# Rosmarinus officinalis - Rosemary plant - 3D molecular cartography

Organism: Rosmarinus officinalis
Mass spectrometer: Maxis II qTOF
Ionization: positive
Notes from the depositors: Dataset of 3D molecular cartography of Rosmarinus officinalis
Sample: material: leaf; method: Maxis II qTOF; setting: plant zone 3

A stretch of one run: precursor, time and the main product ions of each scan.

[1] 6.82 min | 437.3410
"121.102","11"; "137.130","17"; "149.131","16"; "161.128","15"; "161.150","29"; "173.128","14"; "175.146","33"; "191.176","17"; "205.194","35"; "216.075","12"; "239.183","10"; "247.156","20"; "267.209","14"; "391.262","7"; "437.336","100"

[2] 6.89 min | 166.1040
"124.087","100"; "152.805","12"

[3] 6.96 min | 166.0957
"124.064","14"; "124.087","52"; "149.079","18"; "166.098","100"

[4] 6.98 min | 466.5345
"466.404","15"; "466.543","100"; "466.894","3"

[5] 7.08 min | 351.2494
"305.254","13"; "331.009","20"; "351.250","100"

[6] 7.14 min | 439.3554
"119.087","35"; "123.114","30"; "163.145","35"; "177.087","30"; "190.010","10"; "191.176","100"; "199.172","24"; "203.176","54"; "205.196","57"; "249.182","18"; "261.191","97"; "393.346","34"

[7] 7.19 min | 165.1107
"107.065","100"; "123.061","11"; "125.067","22"; "148.089","83"

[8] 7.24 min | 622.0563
"232.998","44"; "245.939","100"; "246.916","13"; "270.923","64"; "331.961","60"; "457.993","53"; "540.006","71"; "582.937","73"; "585.488","49"

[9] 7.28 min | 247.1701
"124.087","100"; "145.102","4"; "189.107","4"; "206.141","11"; "247.167","36"

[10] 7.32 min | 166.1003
"84.049","8"; "107.050","11"; "124.085","75"; "125.070","8"; "166.098","100"

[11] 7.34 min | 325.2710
"139.118","9"; "225.193","18"; "325.273","100"

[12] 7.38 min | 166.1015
"124.087","100"; "125.076","10"

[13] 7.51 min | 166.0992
"80.947","6"; "124.086","88"; "125.077","24"; "125.154","2"; "166.096","100"

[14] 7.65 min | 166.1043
"80.949","8"; "98.061","12"; "107.007","11"; "124.086","100"; "125.069","30"; "125.882","7"; "149.088","19"

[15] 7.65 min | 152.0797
"107.056","17"; "110.074","4"; "111.023","22"; "124.091","16"; "135.050","19"; "152.083","100"

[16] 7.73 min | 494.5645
"489.339","5"; "494.566","100"

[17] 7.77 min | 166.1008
"124.086","52"; "125.067","6"; "125.083","11"; "148.072","7"; "159.964","1"; "166.097","100"

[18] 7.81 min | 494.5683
"493.571","3"; "494.573","100"; "494.932","4"; "495.042","15"

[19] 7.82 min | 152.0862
"93.042","51"; "106.067","41"; "110.070","41"; "135.052","9"; "152.089","100"

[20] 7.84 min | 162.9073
"131.049","65"; "139.030","75"; "162.905","100"

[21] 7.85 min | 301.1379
"259.131","100"; "279.139","95"

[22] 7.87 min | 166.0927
"80.949","10"; "107.044","4"; "124.087","100"; "125.081","14"; "125.110","4"; "126.025","4"; "149.067","15"

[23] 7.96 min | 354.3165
"77.002","43"; "95.014","27"; "113.075","4"; "121.069","25"; "172.086","21"; "173.130","15"; "190.120","19"; "313.298","26"; "331.303","100"; "335.804","6"; "349.322","17"; "354.315","54"

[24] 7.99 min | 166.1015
"80.946","2"; "94.067","3"; "98.961","2"; "123.092","5"; "124.087","45"; "125.072","13"; "126.119","2"; "135.022","1"; "149.980","5"; "166.098","100"

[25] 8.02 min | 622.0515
"243.938","40"; "246.925","24"; "333.931","33"; "352.943","46"; "385.098","31"; "393.980","100"; "411.986","45"; "455.983","22"; "477.972","56"; "478.007","33"; "478.068","37"; "509.391","19"; "540.019","100"; "558.024","51"

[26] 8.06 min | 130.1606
"71.066","9"; "85.038","12"; "130.157","100"

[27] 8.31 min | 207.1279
"80.947","62"; "148.082","66"; "165.110","100"; "190.103","89"

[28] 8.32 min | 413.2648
"189.028","5"; "242.809","12"; "285.817","8"; "301.124","18"; "413.264","100"

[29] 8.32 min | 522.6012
"270.311","9"; "360.021","6"; "492.921","9"; "522.598","100"

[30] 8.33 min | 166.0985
"107.046","2"; "124.088","71"; "125.094","3"; "149.081","8"; "166.097","100"

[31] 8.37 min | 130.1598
"85.038","22"; "109.075","10"; "130.157","100"

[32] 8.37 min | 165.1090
"107.067","24"; "121.082","17"; "124.084","28"; "148.089","100"; "157.989","34"; "159.974","26"

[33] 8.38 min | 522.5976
"270.315","16"; "522.595","100"

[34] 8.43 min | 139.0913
"97.077","23"; "121.078","6"; "122.075","15"; "139.089","100"

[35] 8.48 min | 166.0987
"84.044","3"; "124.087","31"; "125.073","15"; "166.099","100"

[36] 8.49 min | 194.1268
"135.115","100"; "166.092","86"

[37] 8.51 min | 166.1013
"110.066","2"; "124.086","41"; "125.070","11"; "125.084","4"; "125.963","2"; "149.080","2"; "166.098","100"

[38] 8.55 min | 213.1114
"169.074","13"; "213.113","100"

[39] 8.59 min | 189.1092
"100.731","4"; "129.655","17"; "148.086","13"; "150.279","10"; "165.940","10"; "189.113","100"

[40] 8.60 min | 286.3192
"147.002","100"; "246.088","76"

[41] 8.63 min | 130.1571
"85.042","16"; "86.014","13"; "130.158","100"

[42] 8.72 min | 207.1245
"149.073","12"; "154.048","11"; "165.110","46"; "190.024","11"; "190.131","25"; "198.925","8"; "207.122","100"

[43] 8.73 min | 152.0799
"70.028","19"; "110.069","37"; "124.087","28"; "124.115","6"; "152.082","100"

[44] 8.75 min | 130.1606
"85.047","10"; "130.160","100"

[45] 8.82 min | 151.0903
"109.078","5"; "134.068","14"; "151.087","100"

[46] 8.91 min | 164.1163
"136.096","5"; "146.069","19"; "146.098","24"; "164.117","100"

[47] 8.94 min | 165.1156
"83.057","14"; "107.063","18"; "123.091","23"; "124.088","40"; "141.975","16"; "148.089","25"; "165.113","100"

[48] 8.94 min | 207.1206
"124.087","16"; "148.089","12"; "165.114","60"; "190.164","14"; "207.123","100"

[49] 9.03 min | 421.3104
"227.031","23"; "309.185","4"; "365.246","22"; "421.305","100"

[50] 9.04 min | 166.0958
"84.047","7"; "97.078","3"; "101.882","4"; "110.068","3"; "111.051","2"; "124.088","80"; "124.987","3"; "125.067","6"; "125.085","10"; "125.896","3"; "148.087","5"; "166.097","100"

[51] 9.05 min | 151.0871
"83.061","19"; "109.080","17"; "109.912","12"; "136.984","11"; "145.018","15"; "151.088","100"

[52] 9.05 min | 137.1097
"92.061","9"; "95.057","8"; "96.078","20"; "135.050","9"; "137.107","100"

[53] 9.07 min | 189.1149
"106.908","11"; "107.062","5"; "147.096","10"; "148.085","38"; "189.116","100"

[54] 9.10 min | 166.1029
"80.945","3"; "124.085","100"; "125.074","23"; "136.818","3"; "149.078","5"; "150.996","4"

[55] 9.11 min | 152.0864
"93.059","93"; "106.063","79"; "110.076","73"; "111.067","70"; "134.074","100"; "135.054","73"

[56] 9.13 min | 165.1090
"109.059","9"; "123.013","2"; "124.086","27"; "165.111","100"

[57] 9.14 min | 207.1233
"148.086","40"; "149.083","9"; "149.185","3"; "163.125","16"; "165.115","28"; "174.079","16"; "190.861","14"; "207.126","100"

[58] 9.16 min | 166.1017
"107.063","8"; "121.063","5"; "124.086","100"; "125.081","3"; "132.153","6"; "148.084","6"; "149.068","4"

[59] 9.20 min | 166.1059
"84.044","4"; "103.973","4"; "108.079","5"; "120.085","4"; "124.086","100"; "125.072","26"; "148.086","10"

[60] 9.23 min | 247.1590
"98.045","3"; "107.060","4"; "124.087","100"; "148.088","23"; "165.112","4"; "189.115","2"; "206.137","8"; "208.900","1"

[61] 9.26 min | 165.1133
"83.059","8"; "119.901","7"; "124.082","26"; "148.084","31"; "149.080","9"; "149.945","5"; "165.109","100"

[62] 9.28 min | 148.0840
"103.087","17"; "112.965","13"; "123.964","10"; "134.955","15"; "136.955","5"; "148.087","100"

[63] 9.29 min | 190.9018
"97.101","18"; "108.067","16"; "125.041","22"; "141.875","14"; "190.902","100"
